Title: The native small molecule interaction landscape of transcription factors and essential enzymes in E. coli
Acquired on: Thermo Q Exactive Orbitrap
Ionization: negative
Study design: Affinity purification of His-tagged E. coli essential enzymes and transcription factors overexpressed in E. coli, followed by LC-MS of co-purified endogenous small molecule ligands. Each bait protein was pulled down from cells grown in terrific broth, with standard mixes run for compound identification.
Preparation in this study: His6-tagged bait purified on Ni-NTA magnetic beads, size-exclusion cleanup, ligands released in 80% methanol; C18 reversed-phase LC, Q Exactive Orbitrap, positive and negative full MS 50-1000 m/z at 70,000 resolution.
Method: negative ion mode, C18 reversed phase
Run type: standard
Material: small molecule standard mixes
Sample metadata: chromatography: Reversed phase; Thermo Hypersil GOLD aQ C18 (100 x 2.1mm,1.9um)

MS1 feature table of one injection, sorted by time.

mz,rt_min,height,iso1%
164.839,0.37,2.2e5,-
165.836,0.37,2.2e5,-
162.841,0.37,2.1e5,-
163.839,0.37,2.0e5,-
164.926,0.39,5.2e5,-
186.846,0.39,2.4e5,-
185.848,0.39,2.1e5,-
183.847,0.39,2.0e5,-
266.890,0.39,1.9e5,-
166.923,0.39,1.8e5,-
189.958,0.39,1.6e5,-
188.843,0.39,1.6e5,-
232.859,0.41,4.6e6,3
209.852,0.41,1.4e6,-
206.854,0.41,5.6e5,-
229.860,0.41,5.5e5,-
211.849,0.41,5.3e5,-
294.885,0.41,4.8e5,8
208.854,0.41,2.8e5,-
210.851,0.41,2.2e5,-
231.861,0.41,2.2e5,-
235.964,0.41,2.0e5,-
233.857,0.41,1.9e5,-
365.922,0.41,1.7e5,-
199.987,0.43,7.7e5,6
329.945,0.43,6.1e5,8
313.968,0.43,3.3e5,16
317.030,0.43,3.0e5,-
459.903,0.43,2.4e5,-
446.988,0.43,1.9e5,-
171.992,0.43,1.5e5,-
424.842,0.43,1.5e5,-
375.951,0.44,2.2e6,10
245.993,0.44,2.1e6,7
505.908,0.44,8.3e5,10
359.973,0.44,6.4e5,18
260.941,0.44,5.6e5,-
278.907,0.44,3.9e5,13
635.866,0.44,3.7e5,-
489.931,0.44,3.2e5,-
230.015,0.44,2.4e5,-
262.930,0.44,1.8e5,-
555.890,0.44,1.4e5,-
181.071,0.48,1.8e7,7
157.035,0.48,2.2e6,-
217.048,0.48,2.0e6,7
440.987,0.48,7.5e5,-
394.981,0.48,7.2e5,-
341.108,0.48,6.3e5,-
524.939,0.48,5.9e5,-
387.114,0.48,5.7e5,-
546.909,0.48,5.2e5,-
227.076,0.48,5.1e5,-
286.994,0.48,4.6e5,-
377.085,0.48,4.5e5,-
379.004,0.48,3.4e5,-
161.044,0.48,3.3e5,-
474.902,0.48,2.7e5,-
249.046,0.48,2.6e5,-
508.961,0.48,2.5e5,-
311.029,0.48,2.2e5,-
272.924,0.48,1.9e5,-
654.897,0.48,1.8e5,-
265.024,0.48,1.8e5,-
530.932,0.48,1.8e5,-
676.867,0.48,1.7e5,-
332.999,0.48,1.5e5,-
570.944,0.48,1.5e5,-
244.013,0.49,3.7e6,-
373.971,0.49,2.8e6,11
260.008,0.49,2.7e6,7
248.008,0.49,2.3e6,6
389.966,0.49,2.2e6,9
377.966,0.49,1.7e6,7
214.003,0.49,9.6e5,-
507.924,0.49,8.9e5,12
357.994,0.49,7.6e5,-
519.924,0.49,7.4e5,11
487.952,0.49,6.5e5,-
373.989,0.49,6.0e5,18
416.952,0.49,5.6e5,-
228.036,0.49,4.0e5,-
361.989,0.49,3.9e5,-
491.946,0.49,3.6e5,-
637.883,0.49,3.4e5,-
649.882,0.49,3.0e5,-
617.910,0.49,2.9e5,-
402.881,0.49,2.8e5,-
343.961,0.49,2.6e5,-
345.976,0.49,2.2e5,-
503.947,0.49,2.2e5,-
622.870,0.49,1.9e5,-
327.983,0.49,1.9e5,-
232.031,0.49,1.9e5,-
549.166,0.49,1.7e5,-
186.007,0.49,1.7e5,-
503.929,0.51,1.5e6,13
633.886,0.51,6.7e5,14
763.843,0.51,2.3e5,-
893.802,0.51,1.5e5,-
258.029,0.53,2.4e6,8
272.959,0.53,2.0e6,25
387.987,0.53,1.9e6,-
501.967,0.53,5.0e5,-
372.009,0.53,4.5e5,-
242.051,0.53,2.5e5,-
244.963,0.53,2.1e5,21
167.056,0.53,2.1e5,-
257.089,0.53,1.8e5,-
359.991,0.53,1.6e5,-
489.950,0.53,1.4e5,-
375.987,0.54,1.2e6,11
517.944,0.54,1.2e6,-
505.944,0.54,7.6e5,15
246.029,0.54,7.6e5,-
404.977,0.54,6.7e5,-
358.972,0.54,6.5e5,-
275.019,0.54,5.6e5,-
229.014,0.54,5.5e5,-
647.903,0.54,5.5e5,-
635.902,0.54,4.5e5,-
534.935,0.54,4.0e5,-
360.009,0.54,3.6e5,-
488.929,0.54,3.5e5,-
489.967,0.54,2.6e5,-
342.994,0.54,2.6e5,-
618.887,0.54,2.5e5,-
777.860,0.54,2.1e5,-
631.925,0.54,2.1e5,-
765.861,0.54,1.4e5,-
288.936,0.56,1.3e7,15
402.916,0.56,8.9e5,30
291.906,0.56,4.0e5,-
304.773,0.56,1.4e5,-
447.844,0.57,4.4e5,34
686.798,0.57,3.4e5,33
954.702,0.57,3.2e5,25
816.756,0.57,1.9e5,43
304.913,0.59,4.6e7,6
434.871,0.59,2.0e7,9
418.894,0.59,7.0e6,18
171.011,0.59,6.3e6,8
564.829,0.59,6.3e6,11
694.787,0.59,2.5e6,15
548.851,0.59,1.9e6,22
824.745,0.59,1.5e6,17
406.876,0.59,1.5e6,6
438.864,0.59,1.4e6,8
664.776,0.59,8.4e5,11
455.833,0.59,7.4e5,24
318.929,0.59,7.3e5,-
678.809,0.59,6.8e5,25
534.818,0.59,6.7e5,9
808.767,0.59,6.4e5,34
536.834,0.59,6.3e5,8
520.856,0.59,6.1e5,31
648.799,0.59,5.6e5,23
629.807,0.59,5.4e5,22
390.899,0.59,5.1e5,21
668.789,0.59,5.0e5,20
448.887,0.59,4.6e5,-
520.812,0.59,4.5e5,-
568.822,0.59,4.2e5,-
794.733,0.59,4.0e5,13
650.817,0.59,3.1e5,27
751.777,0.59,3.0e5,53
292.929,0.59,2.9e5,18
621.820,0.59,2.9e5,24
482.814,0.59,2.9e5,-
188.971,0.59,2.8e5,-
169.437,0.59,2.7e5,-
532.874,0.59,2.7e5,39
938.725,0.59,2.6e5,23
759.765,0.59,2.5e5,40
778.756,0.59,2.4e5,36
698.781,0.59,2.3e5,-
518.841,0.59,2.1e5,26
300.970,0.59,2.1e5,-
578.844,0.59,1.9e5,-
924.691,0.59,1.9e5,-
881.736,0.59,1.9e5,-
404.861,0.59,1.8e5,-
336.862,0.59,1.8e5,-
312.904,0.59,1.7e5,-
946.715,0.59,1.7e5,-
421.864,0.59,1.7e5,-
889.723,0.59,1.4e5,39
630.309,0.59,1.4e5,85
687.299,0.59,1.4e5,81
174.955,0.61,2.3e7,3
276.919,0.61,2.7e6,5
308.906,0.61,2.1e6,5
158.977,0.61,1.7e6,13
568.805,0.61,7.0e5,19
484.854,0.61,5.7e5,13
178.948,0.61,5.1e5,-
636.781,0.61,5.0e5,20
352.856,0.61,4.9e5,-
422.871,0.61,3.7e5,26
512.823,0.61,3.1e5,39
437.865,0.61,3.1e5,-
552.828,0.61,3.0e5,-
360.951,0.61,2.8e5,-
582.802,0.61,2.3e5,-
585.790,0.61,2.2e5,-
554.805,0.61,2.1e5,-
828.737,0.61,1.9e5,43
222.898,0.61,1.8e5,-
798.748,0.61,1.8e5,-
577.802,0.61,1.8e5,38
430.928,0.61,1.7e5,-
302.952,0.61,1.7e5,-
583.800,0.61,1.6e5,-
612.772,0.61,1.5e5,-
642.782,0.61,1.5e5,45
442.860,0.61,1.4e5,-
652.758,0.62,4.9e5,13
490.908,0.62,4.2e5,-
620.867,0.62,3.1e5,-
279.894,0.62,2.9e5,-
425.847,0.62,2.4e5,-
348.878,0.62,2.3e5,-
319.889,0.62,2.2e5,-
549.823,0.62,1.7e5,-
552.806,0.62,1.7e5,-
448.844,0.62,1.5e5,-
449.846,0.62,1.4e5,-
584.798,0.62,1.4e5,-
280.911,0.62,1.4e5,-
178.053,0.64,1.4e7,7
308.012,0.64,1.5e6,9
437.969,0.64,1.0e6,11
453.842,0.64,9.5e5,32
567.927,0.64,3.9e5,-
307.906,0.64,2.8e5,-
421.992,0.64,2.4e5,-
492.913,0.64,1.8e5,-
324.881,0.64,1.7e5,-
456.334,0.64,1.4e5,-
323.884,0.65,1.4e6,-
452.844,0.65,7.3e5,-
450.843,0.65,6.7e5,-
322.886,0.65,5.1e5,-
362.955,0.65,4.3e5,-
555.804,0.65,3.0e5,-
320.886,0.67,1.0e6,-
313.855,0.67,2.6e5,-
297.877,0.67,1.9e5,-
206.972,0.68,4.8e5,-
422.886,0.68,2.9e5,-
892.733,0.68,1.8e5,-
489.826,0.68,1.6e5,-
502.859,0.70,2.6e6,10
372.901,0.70,1.4e6,7
632.816,0.70,1.2e6,11
375.987,0.70,1.1e6,10
246.029,0.70,9.8e5,6
242.943,0.70,9.8e5,4
486.881,0.70,6.4e5,21
570.846,0.70,4.9e5,-
440.888,0.70,4.6e5,-
505.944,0.70,4.1e5,12
178.977,0.70,3.8e5,-
762.774,0.70,3.5e5,18
226.965,0.70,3.5e5,-
190.927,0.70,3.4e5,-
506.835,0.70,3.3e5,13
616.839,0.70,3.3e5,26
356.923,0.70,3.0e5,19
360.009,0.70,2.9e5,-
232.997,0.70,2.9e5,-
606.817,0.70,2.0e5,-
602.806,0.70,2.0e5,-
489.967,0.70,1.8e5,-
476.859,0.70,1.8e5,-
506.852,0.70,1.7e5,-
700.804,0.70,1.6e5,-
443.974,0.70,1.5e5,-
520.832,0.70,1.5e5,-
251.078,0.72,2.4e7,12
381.036,0.72,1.9e6,13
510.993,0.72,9.5e5,14
640.951,0.72,6.2e5,20
770.910,0.72,4.6e5,23
252.075,0.72,3.3e5,-
319.065,0.72,3.1e5,-
365.058,0.72,2.9e5,-
449.023,0.72,2.6e5,-
708.939,0.72,2.5e5,-
578.982,0.72,2.1e5,-
624.974,0.72,2.0e5,29
838.897,0.72,1.9e5,-
495.016,0.73,1.7e5,-
180.898,0.77,1.7e5,-
266.089,0.78,1.6e7,11
396.047,0.78,1.9e6,13
526.004,0.78,1.0e6,15
655.962,0.78,5.4e5,19
785.920,0.78,4.1e5,20
267.086,0.78,2.4e5,-
380.069,0.78,2.2e5,-
334.076,0.78,2.1e5,-
510.027,0.78,2.0e5,24
464.034,0.78,1.8e5,-
593.993,0.78,1.6e5,-
639.985,0.78,1.6e5,-
164.057,0.81,7.4e5,9
294.015,0.81,2.7e5,-
423.973,0.81,2.3e5,-
262.937,0.83,1.9e5,-
354.896,0.85,6.9e5,7
278.914,0.86,8.9e5,-
438.848,0.91,1.1e6,-
338.918,0.91,5.6e5,-
310.924,0.91,1.5e5,-
516.825,0.93,2.4e5,15
260.045,1.00,8.0e5,8
390.003,1.00,4.7e5,11
153.018,1.04,2.4e6,9
286.921,1.11,1.3e6,10
217.991,1.18,1.4e6,10
227.056,1.18,3.0e5,12
204.123,1.42,1.5e7,10
240.100,1.42,2.6e6,10
288.076,1.42,2.9e5,10
179.034,1.42,2.6e5,10
334.082,1.42,2.5e5,13
250.129,1.42,2.2e5,11
266.982,1.48,3.7e5,10
305.963,1.55,1.1e6,10
203.082,1.57,3.5e6,12
287.035,1.57,6.1e5,13
333.040,1.57,5.1e5,14
259.040,1.57,1.4e5,12
151.039,1.85,2.2e5,14
234.992,1.85,1.5e5,10
197.045,1.87,2.2e6,10
327.003,1.87,3.7e5,12
427.172,1.92,2.9e5,23
287.056,2.11,9.1e5,16
345.109,2.11,1.8e5,22
289.072,2.13,1.9e6,16
291.110,2.14,1.4e5,-
280.998,2.18,1.0e6,11
410.956,2.18,3.8e5,13
253.003,2.18,1.6e5,11
371.134,2.20,6.8e6,19
361.106,2.20,3.2e6,18
455.087,2.20,5.1e5,22
325.129,2.20,3.5e5,18
163.075,2.20,2.9e5,12
382.961,2.20,2.6e5,11
409.081,2.20,1.9e5,19
153.055,2.22,4.2e5,10
342.088,2.38,3.2e5,12
350.971,2.42,1.5e5,14
508.923,2.42,1.5e5,15
165.055,2.44,1.0e7,10
249.008,2.44,2.4e6,11
378.966,2.44,8.5e5,14
295.013,2.44,6.4e5,11
221.013,2.44,4.4e5,10
369.065,2.44,2.3e5,20
362.988,2.44,1.6e5,23
238.979,2.44,1.4e5,11
431.859,2.51,6.3e6,9
561.817,2.51,3.2e5,12
396.130,2.51,2.5e5,18
515.812,2.51,2.1e5,-
268.998,2.53,2.3e6,10
325.024,2.53,1.4e6,15
398.955,2.53,5.7e5,13
370.961,2.53,3.5e5,11
241.003,2.53,3.2e5,9
297.029,2.53,3.0e5,12
454.982,2.53,2.7e5,16
419.066,2.53,2.1e5,21
363.040,2.53,2.1e5,19
222.992,2.53,1.9e5,9
426.987,2.53,1.9e5,13
253.020,2.53,1.8e5,13
195.065,2.53,1.7e5,12
309.046,2.53,1.5e5,20
277.071,2.54,2.5e6,15
380.135,2.56,5.3e5,22
187.039,2.56,4.2e5,13
361.024,2.58,1.9e5,19
303.087,2.60,1.8e5,20
259.097,2.60,1.6e5,15
390.899,2.60,1.4e5,-
275.078,2.63,6.8e5,12
248.924,2.63,4.7e5,4
257.082,2.65,5.2e5,14
165.055,2.67,2.0e7,10
150.031,2.67,1.3e6,13
295.013,2.67,6.9e5,13
239.071,2.67,5.4e5,15
424.971,2.67,1.6e5,-
161.023,2.69,7.4e6,10
211.076,2.69,2.2e5,-
